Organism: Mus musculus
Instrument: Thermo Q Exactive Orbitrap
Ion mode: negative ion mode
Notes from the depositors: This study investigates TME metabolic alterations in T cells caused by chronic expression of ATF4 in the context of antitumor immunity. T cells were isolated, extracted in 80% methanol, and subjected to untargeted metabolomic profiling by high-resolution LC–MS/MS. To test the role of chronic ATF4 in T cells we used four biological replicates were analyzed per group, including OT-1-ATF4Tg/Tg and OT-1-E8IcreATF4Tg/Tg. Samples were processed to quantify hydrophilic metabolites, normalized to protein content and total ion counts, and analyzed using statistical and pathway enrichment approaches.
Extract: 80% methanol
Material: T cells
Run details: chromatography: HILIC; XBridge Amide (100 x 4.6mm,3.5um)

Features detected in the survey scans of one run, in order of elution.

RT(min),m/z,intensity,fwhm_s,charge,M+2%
9.76,228.0279,1.1e5,19,-,-
9.76,89.0344,8.1e4,14,-,-
9.76,91.0313,4.9e4,46,-,-
9.76,169.0983,3.9e4,160,-,-
9.76,179.0825,2.9e4,58,-,-
9.78,130.0593,3.5e5,133,-,-
9.78,71.0138,3.4e5,7,-,-
9.78,133.0255,1.2e5,5,-,-
9.78,269.2119,7.0e4,132,-,-
9.78,130.0979,6.0e4,37,-,-
9.78,133.0009,5.4e4,19,-,-
9.78,152.0353,3.8e4,22,-,-
9.78,267.0719,3.5e4,10,-,-
9.78,136.0073,3.4e4,54,-,-
9.78,144.0415,3.1e4,59,-,-
9.78,113.0608,3.0e4,92,-,-
9.78,207.0508,2.8e4,70,-,-
9.78,88.0186,2.4e4,12,-,-
9.81,133.0558,3.4e5,13,-,-
9.81,132.8522,3.3e5,8,-,-
9.81,89.1128,3.0e5,8,-,-
9.81,133.0072,2.6e5,13,-,-
9.81,132.9741,2.3e5,12,-,-
9.81,130.2430,2.2e5,8,-,-
9.81,133.0224,1.5e5,35,-,-
9.81,116.2030,7.6e4,15,-,-
9.81,130.0953,7.1e4,153,-,-
9.81,132.9917,6.4e4,7,-,-
9.81,132.6935,5.2e4,8,-,-
9.81,141.0305,5.0e4,22,-,-
9.81,190.9728,4.7e4,15,-,-
9.81,119.1711,3.7e4,56,-,-
9.81,195.0873,3.4e4,266,-,-
9.81,175.0723,2.9e4,25,-,-
9.81,117.0780,2.9e4,17,-,-
9.81,187.0512,2.4e4,12,-,-
9.81,87.9538,2.3e4,14,-,-
9.81,169.9918,2.2e4,44,-,-
9.84,289.0175,3.4e5,10,-,-
9.84,267.0355,2.9e5,8,-,-
